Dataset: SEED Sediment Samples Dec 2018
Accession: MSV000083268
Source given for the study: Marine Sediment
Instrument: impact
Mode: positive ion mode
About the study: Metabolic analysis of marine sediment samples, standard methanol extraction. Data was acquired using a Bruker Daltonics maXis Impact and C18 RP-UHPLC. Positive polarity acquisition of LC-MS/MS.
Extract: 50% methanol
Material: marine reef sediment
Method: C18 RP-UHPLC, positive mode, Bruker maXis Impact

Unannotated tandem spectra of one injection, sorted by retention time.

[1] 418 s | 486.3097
m/z | relative abundance (%)
461.257 | 2
453.274 | 3
377.214 | 4
333.188 | 5
277.095 | 2
233.070 | 4
228.203 | 17
227.200 | 100
189.044 | 3
133.085 | 2
89.059 | 3

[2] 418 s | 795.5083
m/z | relative abundance (%)
795.509 | 100
228.204 | 1
227.200 | 1

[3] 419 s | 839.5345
m/z | relative abundance (%)
839.534 | 100
228.203 | 1
227.200 | 2

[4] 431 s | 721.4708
m/z | relative abundance (%)
721.472 | 100
307.259 | 4

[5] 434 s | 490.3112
m/z | relative abundance (%)
490.310 | 100
488.331 | 7
487.810 | 8
266.085 | 5
265.081 | 20
251.064 | 16
227.200 | 5
171.098 | 8
133.085 | 8
120.964 | 7
105.033 | 6

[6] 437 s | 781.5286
m/z | relative abundance (%)
781.530 | 100
767.781 | 1
307.260 | 2
303.231 | 2
95.085 | 1

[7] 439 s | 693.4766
m/z | relative abundance (%)
693.477 | 100
307.261 | 1
303.229 | 2

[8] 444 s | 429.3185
m/z | relative abundance (%)
429.318 | 100
313.294 | 1
312.297 | 7
311.294 | 25

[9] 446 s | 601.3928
m/z | relative abundance (%)
601.393 | 100
599.390 | 3
319.172 | 7

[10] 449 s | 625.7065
m/z | relative abundance (%)
625.704 | 7
624.034 | 18
623.031 | 93
622.028 | 100
559.017 | 3
558.018 | 6
542.012 | 2
541.008 | 10
540.006 | 20
478.994 | 4
477.989 | 8
475.993 | 3
455.988 | 5
415.974 | 3
413.977 | 3
393.970 | 6
353.956 | 2
351.959 | 4
331.952 | 4

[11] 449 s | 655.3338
m/z | relative abundance (%)
655.333 | 100
610.697 | 6
599.248 | 3
437.227 | 4
307.260 | 9
133.083 | 5
89.057 | 4
80.948 | 4

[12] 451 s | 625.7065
m/z | relative abundance (%)
625.706 | 9
624.036 | 16
623.033 | 97
622.029 | 100
559.018 | 3
558.019 | 6
541.008 | 9
540.006 | 19
478.989 | 5
477.991 | 7
475.993 | 5
455.987 | 5
415.974 | 4
413.975 | 3
393.973 | 6
351.960 | 2
331.955 | 4
289.942 | 4
269.939 | 2

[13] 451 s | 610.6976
m/z | relative abundance (%)
610.693 | 100
608.685 | 10
607.884 | 5
525.286 | 5
307.259 | 9
177.113 | 4
133.086 | 6

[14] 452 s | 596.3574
m/z | relative abundance (%)
596.354 | 100
586.662 | 6
551.988 | 8
437.231 | 5
354.693 | 6
307.263 | 13
227.199 | 7

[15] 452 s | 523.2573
m/z | relative abundance (%)
523.257 | 100
255.235 | 6
227.200 | 24

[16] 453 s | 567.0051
m/z | relative abundance (%)
567.004 | 100
565.343 | 6
564.667 | 8
564.352 | 13
563.860 | 21
481.253 | 7
307.261 | 13
137.128 | 6
133.081 | 7

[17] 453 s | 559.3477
m/z | relative abundance (%)
559.343 | 100
537.313 | 8
308.268 | 6
307.264 | 8
263.239 | 7
245.224 | 7
151.145 | 6
133.087 | 7
123.116 | 5
109.102 | 6
89.060 | 5

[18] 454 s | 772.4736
m/z | relative abundance (%)
772.471 | 100
770.458 | 1
769.963 | 2
769.448 | 1
707.429 | 1
706.929 | 1
706.421 | 2
633.438 | 1
561.296 | 1
525.295 | 1
481.263 | 1
309.277 | 2
308.267 | 4
307.264 | 15
177.112 | 2
133.086 | 4
123.116 | 1
109.104 | 1
99.045 | 1
89.058 | 1

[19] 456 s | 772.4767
m/z | relative abundance (%)
772.473 | 100
770.459 | 3
769.964 | 3
769.452 | 4
706.935 | 7
706.427 | 9
684.927 | 3
684.429 | 3
308.269 | 4
307.267 | 15
256.238 | 2
255.234 | 5
177.115 | 2
133.085 | 8
89.062 | 3

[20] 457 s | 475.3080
m/z | relative abundance (%)
475.308 | 100
473.297 | 5
472.294 | 9
333.190 | 5
151.084 | 4

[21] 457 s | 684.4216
m/z | relative abundance (%)
684.421 | 100
682.917 | 2
682.411 | 3
661.403 | 2
507.268 | 5
309.276 | 2
308.267 | 2
307.263 | 7
177.113 | 2
133.086 | 5

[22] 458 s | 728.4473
m/z | relative abundance (%)
728.447 | 100
725.433 | 4
662.905 | 5
662.410 | 7
507.272 | 3
307.264 | 13
256.236 | 14
255.233 | 50
221.138 | 3
177.113 | 6
164.926 | 3
140.067 | 3
133.087 | 6
89.060 | 7
80.948 | 4

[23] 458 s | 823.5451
m/z | relative abundance (%)
823.544 | 100
795.494 | 5
794.994 | 13
794.490 | 18
507.277 | 11
305.247 | 22
133.084 | 11
89.059 | 7

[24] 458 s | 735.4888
m/z | relative abundance (%)
735.489 | 100
733.517 | 1
732.495 | 1
706.929 | 1
706.436 | 1
508.277 | 1
507.275 | 3
305.249 | 1
256.233 | 1
133.088 | 1

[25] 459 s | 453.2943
m/z | relative abundance (%)
453.293 | 100
103.076 | 5

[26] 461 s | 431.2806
m/z | relative abundance (%)
431.278 | 100
428.271 | 25
372.341 | 15
311.298 | 21
156.996 | 18
147.099 | 12

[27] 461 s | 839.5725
m/z | relative abundance (%)
839.573 | 100
837.514 | 1
773.478 | 1
750.461 | 1
133.089 | 1
89.061 | 1

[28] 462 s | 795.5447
m/z | relative abundance (%)
795.544 | 100
795.387 | 1
794.990 | 1

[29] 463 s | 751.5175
m/z | relative abundance (%)
751.518 | 100

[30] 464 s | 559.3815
m/z | relative abundance (%)
559.382 | 100
557.399 | 2
556.391 | 10
331.184 | 1
283.265 | 2

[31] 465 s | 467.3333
m/z | relative abundance (%)
467.334 | 100
373.235 | 4
301.062 | 17
300.061 | 15
299.062 | 15
283.051 | 15
282.050 | 6
281.049 | 9
268.994 | 7
255.229 | 10
227.042 | 6
226.044 | 15
225.047 | 17
223.062 | 15
208.034 | 6
207.033 | 9

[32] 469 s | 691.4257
m/z | relative abundance (%)
691.424 | 100
519.260 | 3
393.218 | 2
309.271 | 3
308.264 | 3
307.263 | 7
306.249 | 4
305.246 | 5
283.262 | 5
281.251 | 2
89.060 | 4

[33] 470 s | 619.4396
m/z | relative abundance (%)
619.439 | 100
558.016 | 14
541.008 | 4
540.006 | 47
478.982 | 1
477.988 | 17
475.995 | 10
457.982 | 3
455.988 | 9
415.973 | 6
413.977 | 8
395.965 | 2
393.971 | 9
373.965 | 2
371.968 | 2
354.938 | 2
353.956 | 3
351.959 | 4
333.951 | 3
331.952 | 4
329.957 | 1
291.937 | 2
290.926 | 2
289.942 | 3
287.945 | 2
269.935 | 2
186.961 | 1
125.991 | 1

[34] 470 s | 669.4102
m/z | relative abundance (%)
669.411 | 100
667.465 | 2
667.428 | 2
589.177 | 2
307.264 | 7
283.260 | 2
281.253 | 4

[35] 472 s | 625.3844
m/z | relative abundance (%)
625.384 | 15
623.031 | 25
622.028 | 100
558.015 | 4
541.008 | 3
540.006 | 12
477.988 | 5
475.993 | 3
455.988 | 2
393.971 | 3

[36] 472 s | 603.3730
m/z | relative abundance (%)
603.372 | 100
308.262 | 1
307.263 | 4
177.110 | 1
133.087 | 1
109.100 | 1
89.059 | 1
81.069 | 1

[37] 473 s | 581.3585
m/z | relative abundance (%)
581.358 | 100
481.267 | 1
308.261 | 1
307.263 | 3
289.249 | 1
177.111 | 1
133.086 | 1
109.100 | 1
107.084 | 1
95.084 | 1
89.058 | 1

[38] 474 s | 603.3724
m/z | relative abundance (%)
603.370 | 100
601.386 | 3
538.329 | 2
537.833 | 4
537.333 | 5
307.261 | 4
177.110 | 2
109.099 | 2

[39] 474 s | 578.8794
m/z | relative abundance (%)
576.410 | 28
575.411 | 43
519.263 | 16
308.265 | 41
307.262 | 100
166.093 | 12
121.099 | 13
95.084 | 21
89.060 | 18
81.072 | 20

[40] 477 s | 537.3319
m/z | relative abundance (%)
537.332 | 100
311.300 | 2
307.258 | 5
89.060 | 2

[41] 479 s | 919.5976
m/z | relative abundance (%)
919.598 | 100
308.264 | 1
307.264 | 1

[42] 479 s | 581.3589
m/z | relative abundance (%)
581.358 | 100
579.352 | 1
578.850 | 1
578.351 | 1
515.313 | 1
481.267 | 1
308.264 | 1
307.262 | 4

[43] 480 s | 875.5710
m/z | relative abundance (%)
875.572 | 100
308.267 | 1
307.260 | 1

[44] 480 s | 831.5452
m/z | relative abundance (%)
831.545 | 100

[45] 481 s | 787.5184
m/z | relative abundance (%)
787.518 | 100

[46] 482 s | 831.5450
m/z | relative abundance (%)
831.544 | 100
307.262 | 1

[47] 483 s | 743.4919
m/z | relative abundance (%)
743.492 | 100

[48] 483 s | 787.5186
m/z | relative abundance (%)
787.518 | 100
785.505 | 1
308.265 | 1
307.267 | 1

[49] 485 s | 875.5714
m/z | relative abundance (%)
875.571 | 100
307.262 | 1

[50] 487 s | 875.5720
m/z | relative abundance (%)
875.571 | 100
787.517 | 1
743.485 | 1
308.263 | 1
307.263 | 1

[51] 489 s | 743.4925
m/z | relative abundance (%)
743.492 | 100
